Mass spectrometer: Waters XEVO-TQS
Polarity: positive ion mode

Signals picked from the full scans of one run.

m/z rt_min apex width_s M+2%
157.829 2.34 1.7e6 16 -
85.013 2.34 1.5e6 9 -
100.960 2.34 1.5e6 11 -
133.237 2.34 1.4e6 6 -
123.759 2.34 1.3e6 6 -
82.836 2.34 1.2e6 4 -
56.321 2.36 1.9e6 38 -
142.203 2.36 1.9e6 28 -
149.376 2.36 1.6e6 20 -
97.310 2.36 1.4e6 21 -
165.129 2.37 4.1e6 16 -
110.631 2.37 3.1e6 10 -
131.764 2.37 2.1e6 22 -
141.947 2.37 2.1e6 20 -
154.499 2.37 2.1e6 36 -
141.883 2.37 2.0e6 41 -
165.386 2.37 1.8e6 35 -
72.140 2.37 1.7e6 7 -
97.758 2.37 1.5e6 16 -
91.097 2.37 1.4e6 11 -
205.025 2.37 1.3e6 8 -
125.104 2.37 1.1e6 7 -
69.130 2.39 1.7e6 14 -
125.040 2.39 1.7e6 20 -
137.336 2.39 1.7e6 7 -
161.159 2.39 1.6e6 13 -
68.938 2.39 1.6e6 9 -
177.233 2.39 1.6e6 7 -
69.002 2.39 1.5e6 16 -
178.898 2.39 1.1e6 8 -
175.248 2.41 2.7e6 24 -
56.193 2.41 2.3e6 19 -
123.695 2.41 2.0e6 39 -
91.226 2.41 1.9e6 11 -
142.139 2.41 1.7e6 16 -
161.031 2.41 1.2e6 8 -
179.026 2.41 1.2e6 19 -
71.820 2.42 2.0e6 34 -
142.844 2.42 1.9e6 8 -
196.316 2.42 1.7e6 53 -
82.772 2.42 1.7e6 26 -
82.900 2.42 1.6e6 31 -
136.568 2.42 1.4e6 8 -
161.287 2.42 1.2e6 8 -
198.942 2.42 1.1e6 8 -
164.553 2.44 2.3e6 59 -
124.079 2.44 2.0e6 40 -
165.450 2.44 1.6e6 13 -
131.829 2.44 1.6e6 21 -
80.914 2.44 1.6e6 7 -
179.218 2.44 1.5e6 25 -
98.334 2.44 1.4e6 10 -
164.809 2.46 3.9e6 42 -
180.819 2.46 2.9e6 20 -
158.149 2.46 2.6e6 16 -
137.080 2.46 2.5e6 40 -
109.158 2.46 2.4e6 29 -
136.632 2.46 2.3e6 31 -
101.216 2.46 1.9e6 7 -
80.978 2.46 1.7e6 16 -
294.994 2.46 1.7e6 15 -
158.661 2.46 1.6e6 9 -
94.684 2.46 1.6e6 11 -
119.468 2.46 1.6e6 22 -
137.208 2.46 1.5e6 8 -
142.715 2.46 1.3e6 9 -
164.937 2.47 2.9e6 17 -
295.122 2.47 2.2e6 7 -
117.419 2.47 2.1e6 18 -
133.301 2.47 1.9e6 37 -
123.823 2.47 1.9e6 12 -
95.324 2.47 1.8e6 21 -
155.395 2.47 1.7e6 9 -
141.691 2.47 1.6e6 18 -
108.709 2.47 1.6e6 16 -
103.970 2.47 1.5e6 23 -
82.836 2.47 1.4e6 5 -
236.275 2.47 1.3e6 8 -
158.918 2.47 1.3e6 7 -
84.181 2.49 2.3e6 43 -
124.015 2.49 2.1e6 43 -
83.732 2.49 2.1e6 51 -
141.627 2.49 1.8e6 28 -
181.395 2.49 1.7e6 20 -
174.863 2.49 1.6e6 13 -
124.336 2.49 1.5e6 10 -
175.184 2.49 1.4e6 17 -
205.217 2.49 9.5e5 7 -
97.182 2.51 2.2e6 16 -
72.204 2.51 2.1e6 58 -
157.637 2.51 2.1e6 50 -
72.012 2.51 1.9e6 39 -
125.104 2.51 1.9e6 23 -
153.858 2.51 1.8e6 8 -
97.950 2.51 1.7e6 37 -
104.354 2.51 1.6e6 11 -
295.314 2.51 1.6e6 11 -
180.499 2.51 1.5e6 14 -
83.028 2.51 1.3e6 16 -
142.395 2.51 1.2e6 8 -
124.976 2.51 1.2e6 13 -
123.631 2.51 1.0e6 11 -
173.839 2.51 1.0e6 7 -
164.745 2.52 2.7e6 43 -
97.118 2.52 2.0e6 25 -
81.107 2.52 1.9e6 8 -
103.842 2.52 1.6e6 20 -
108.901 2.52 1.5e6 16 -
97.246 2.52 1.5e6 8 -
100.896 2.52 1.3e6 11 -
219.498 2.52 1.3e6 5 -
178.834 2.52 1.3e6 24 -
123.247 2.52 1.2e6 9 -
174.927 2.52 1.2e6 10 -
83.092 2.54 1.7e6 18 -
71.884 2.54 1.6e6 15 -
110.182 2.54 1.5e6 19 -
94.876 2.54 1.4e6 13 -
165.322 2.56 2.7e6 38 -
132.597 2.56 1.3e6 12 -
100.960 2.56 1.2e6 9 -
149.312 2.57 3.1e6 13 -
141.755 2.57 2.5e6 50 -
98.206 2.57 1.8e6 31 -
132.661 2.57 1.7e6 20 -
160.839 2.57 1.5e6 26 -
160.903 2.57 1.4e6 4 -
161.031 2.57 1.4e6 18 -
68.746 2.57 1.2e6 9 -
83.989 2.59 2.2e6 41 -
137.272 2.59 2.2e6 42 -
142.075 2.59 2.1e6 25 -
123.887 2.59 2.1e6 22 -
120.813 2.59 1.4e6 10 -
153.474 2.59 1.4e6 14 -
104.290 2.59 1.3e6 10 -
142.011 2.61 3.0e6 4 -
125.168 2.61 2.0e6 26 -
104.418 2.61 1.3e6 12 -
176.656 2.61 1.3e6 6 -
123.119 2.61 1.3e6 5 -
140.858 2.61 1.1e6 9 -
55.681 2.62 2.4e6 21 -
98.078 2.62 1.9e6 48 -
160.775 2.62 1.3e6 11 -
174.031 2.62 1.2e6 8 -
80.786 2.62 1.1e6 4 -
158.597 2.62 9.9e5 8 -
88.087 2.62 9.9e5 10 -
175.312 2.64 2.4e6 23 -
124.848 2.64 2.1e6 8 -
133.237 2.64 1.9e6 14 -
125.296 2.64 1.8e6 17 -
69.066 2.64 1.7e6 14 -
83.156 2.64 1.6e6 30 -
81.042 2.64 1.6e6 8 -
173.967 2.64 1.3e6 5 -
97.630 2.64 1.3e6 11 -
141.691 2.64 1.2e6 9 -
155.844 2.64 1.2e6 7 -
196.893 2.64 8.8e5 7 -
131.957 2.66 2.0e6 50 -
96.029 2.66 1.9e6 15 -
84.309 2.66 1.8e6 27 -
124.912 2.66 1.8e6 10 -
94.684 2.66 1.6e6 23 -
109.094 2.66 1.5e6 49 -
90.905 2.66 1.5e6 7 -
104.162 2.66 1.3e6 19 -
109.926 2.66 1.3e6 5 -
169.996 2.66 1.2e6 9 -
195.740 2.67 2.3e6 18 -
97.886 2.67 2.1e6 22 -
59.459 2.67 1.6e6 20 -
109.030 2.67 1.6e6 22 -
90.969 2.67 1.5e6 54 -
108.966 2.67 1.4e6 7 -
174.223 2.67 1.4e6 21 -
295.122 2.67 1.2e6 4 -
219.369 2.69 2.5e6 50 -
157.957 2.69 2.2e6 13 -
177.233 2.69 2.1e6 20 -
97.053 2.69 1.9e6 45 -
158.341 2.69 1.9e6 5 -
71.756 2.69 1.9e6 51 -
71.692 2.69 1.8e6 29 -
195.548 2.69 1.7e6 10 -
123.759 2.69 1.7e6 29 -
104.226 2.69 1.5e6 24 -
112.168 2.69 1.4e6 6 -
130.740 2.69 1.1e6 12 -
196.380 2.69 9.8e5 11 -
174.991 2.71 2.0e6 15 -
218.729 2.71 1.9e6 56 -
195.612 2.71 1.4e6 35 -
141.563 2.71 1.4e6 11 -
280.523 2.71 1.2e6 16 -
156.100 2.71 1.1e6 9 -
176.849 2.72 2.7e6 20 -
123.695 2.72 2.5e6 5 -
104.098 2.72 2.0e6 18 -
205.089 2.72 1.8e6 16 -
130.868 2.72 1.8e6 10 -
104.034 2.72 1.7e6 7 -
96.861 2.72 1.7e6 48 -
83.604 2.72 1.4e6 6 -
103.970 2.72 1.4e6 24 -
72.076 2.72 1.3e6 13 -
364.980 2.72 9.8e5 7 -
153.410 2.74 2.9e6 18 -
165.193 2.74 2.9e6 35 -
83.860 2.74 2.4e6 16 -
155.331 2.74 2.4e6 52 -
177.169 2.74 1.7e6 27 -
95.388 2.74 1.6e6 11 -
111.976 2.74 1.6e6 16 -
153.923 2.74 1.4e6 6 -
85.910 2.74 1.3e6 8 -
112.296 2.74 1.1e6 5 -
174.799 2.76 2.6e6 9 -
131.829 2.76 2.2e6 16 -
123.823 2.76 1.9e6 11 -
124.976 2.76 1.8e6 12 -
158.854 2.76 1.7e6 10 -
98.270 2.76 1.4e6 12 -
135.735 2.76 1.2e6 14 -
110.695 2.77 2.6e6 17 -
133.173 2.77 2.1e6 39 -
91.226 2.77 2.0e6 13 -
83.924 2.77 2.0e6 47 -
294.802 2.77 1.8e6 11 -
119.468 2.77 1.8e6 37 -
95.260 2.77 1.7e6 6 -
160.903 2.77 1.7e6 10 -
123.183 2.77 1.6e6 5 -
72.012 2.77 1.5e6 11 -
112.040 2.77 1.3e6 9 -
82.964 2.79 2.1e6 6 -
174.159 2.79 2.0e6 35 -
109.158 2.79 2.0e6 5 -
97.182 2.79 1.9e6 17 -
112.104 2.79 1.7e6 14 -
97.246 2.79 1.6e6 28 -
174.671 2.79 1.5e6 21 -
97.822 2.79 1.4e6 28 -
85.205 2.79 1.3e6 11 -
161.287 2.79 1.2e6 9 -
123.887 2.79 1.2e6 7 -
94.876 2.81 2.2e6 8 -
295.186 2.81 1.9e6 46 -
294.930 2.81 1.9e6 15 -
176.977 2.81 1.8e6 52 -
98.078 2.81 1.8e6 8 -
132.661 2.81 1.8e6 20 -
136.183 2.81 1.6e6 19 -
96.157 2.81 1.5e6 9 -
174.735 2.81 1.3e6 9 -
84.373 2.81 1.2e6 4 -
90.905 2.81 1.1e6 9 -
177.105 2.82 2.4e6 28 -
56.321 2.82 2.2e6 5 -
71.948 2.82 2.1e6 42 -
69.578 2.82 2.0e6 24 -
295.314 2.82 1.6e6 18 -
82.772 2.82 1.6e6 11 -
295.250 2.82 1.4e6 16 -
197.021 2.82 1.4e6 13 -
80.978 2.82 1.4e6 14 -
219.498 2.82 1.3e6 15 -
97.758 2.82 1.3e6 8 -
74.190 2.82 1.3e6 6 -
175.184 2.84 3.0e6 16 -
84.245 2.84 2.3e6 13 -
161.159 2.84 1.9e6 21 -
124.144 2.84 1.7e6 19 -
132.149 2.84 1.6e6 22 -
124.208 2.84 1.6e6 62 -
137.400 2.84 1.3e6 11 -
124.272 2.86 2.4e6 11 -
91.033 2.86 1.8e6 31 -
80.722 2.86 1.4e6 7 -
160.967 2.86 1.4e6 6 -
57.538 2.86 1.4e6 8 -
90.713 2.86 1.2e6 10 -
97.630 2.86 1.1e6 14 -
131.700 2.87 2.3e6 6 -
137.336 2.87 1.8e6 31 -
179.090 2.87 1.7e6 14 -
81.235 2.87 1.6e6 10 -
120.749 2.87 1.5e6 13 -
159.046 2.87 1.5e6 11 -
141.819 2.87 1.4e6 7 -
72.140 2.87 1.3e6 9 -
55.745 2.89 2.1e6 14 -
124.912 2.89 1.7e6 17 -
69.066 2.89 1.7e6 17 -
116.523 2.91 2.0e6 4 -
175.376 2.91 2.0e6 22 -
131.572 2.91 1.9e6 12 -
142.075 2.91 1.5e6 12 -
55.552 2.91 1.2e6 11 -
140.730 2.91 1.1e6 8 -
73.934 2.92 1.9e6 11 -
196.957 2.92 1.8e6 5 -
82.708 2.92 1.6e6 14 -
108.966 2.92 1.6e6 13 -
196.380 2.92 1.5e6 10 -
142.139 2.92 1.3e6 6 -
61.188 2.92 1.3e6 7 -
90.841 2.92 1.2e6 9 -
365.044 2.92 1.0e6 9 -
110.631 2.94 2.1e6 54 -
103.906 2.94 2.1e6 23 -
174.287 2.94 2.0e6 8 -
132.021 2.94 2.0e6 27 -
165.386 2.94 1.8e6 14 -
131.508 2.94 1.6e6 8 -
83.220 2.94 1.2e6 6 -
140.410 2.96 2.1e6 22 -
177.041 2.96 1.5e6 20 -
112.232 2.96 1.5e6 15 -
141.947 2.96 1.3e6 9 -
131.124 2.96 9.7e5 13 -
120.173 2.96 9.4e5 6 -
116.651 2.97 4.0e6 7 -
95.196 2.97 2.5e6 30 -
155.395 2.97 2.1e6 20 -
219.434 2.97 2.0e6 14 -
71.820 2.97 1.4e6 8 -
174.735 2.97 1.4e6 7 -
98.014 2.99 2.3e6 55 -
95.260 2.99 2.3e6 25 -
124.848 2.99 1.9e6 29 -
136.824 2.99 1.9e6 8 -
83.732 2.99 1.7e6 17 -
133.237 2.99 1.7e6 9 -
109.286 2.99 1.5e6 16 -
152.578 3.01 2.7e6 22 -
72.268 3.01 1.6e6 20 -
82.900 3.01 1.4e6 22 -
90.969 3.01 9.4e5 6 -
136.055 3.02 2.1e6 11 -
131.829 3.02 1.7e6 12 -
73.869 3.02 1.6e6 13 -
82.772 3.02 1.6e6 8 -
174.031 3.02 1.3e6 8 -
69.258 3.02 1.2e6 11 -
85.013 3.02 1.2e6 18 -
74.318 3.02 1.1e6 7 -
84.693 3.02 1.1e6 4 -
83.860 3.04 2.3e6 19 -
96.093 3.04 1.8e6 8 -
88.023 3.04 1.7e6 8 -
177.233 3.04 1.6e6 15 -
97.374 3.04 1.6e6 10 -
124.079 3.04 1.5e6 13 -
90.905 3.04 1.5e6 10 -
179.218 3.04 1.4e6 22 -
113.192 3.04 1.4e6 7 -
113.961 3.04 1.2e6 12 -
132.725 3.06 2.3e6 24 -
218.665 3.06 2.2e6 14 -
174.991 3.06 2.1e6 9 -
175.120 3.06 2.1e6 67 -
95.132 3.06 1.9e6 21 -
74.126 3.06 1.9e6 16 -
158.341 3.06 1.8e6 12 -
82.644 3.06 1.7e6 12 -
195.676 3.06 1.6e6 10 -
132.597 3.06 1.5e6 9 -
125.296 3.06 1.4e6 14 -
121.198 3.06 1.2e6 8 -
60.420 3.06 1.2e6 18 -
161.223 3.06 1.1e6 12 -
72.012 3.07 2.2e6 12 -
177.169 3.07 2.2e6 6 -
295.058 3.07 2.1e6 59 -
179.026 3.07 1.6e6 34 -
160.711 3.07 1.4e6 20 -
142.011 3.09 1.8e6 24 -
80.850 3.09 1.6e6 18 -
175.376 3.09 1.5e6 13 -
197.149 3.09 1.5e6 6 -
294.930 3.09 1.4e6 9 -
68.810 3.09 1.4e6 20 -
159.238 3.09 1.3e6 7 -
97.694 3.09 1.2e6 4 -
133.173 3.11 2.4e6 22 -
175.184 3.11 2.0e6 52 -
174.927 3.11 1.7e6 50 -
280.459 3.11 1.5e6 22 -
178.834 3.11 1.4e6 10 -
95.901 3.11 1.3e6 13 -
109.990 3.11 1.3e6 10 -
165.065 3.12 3.5e6 8 -
158.277 3.12 2.2e6 29 -
294.994 3.12 1.9e6 28 -
174.799 3.12 1.6e6 9 -
84.949 3.12 1.6e6 9 -
177.425 3.12 1.5e6 13 -
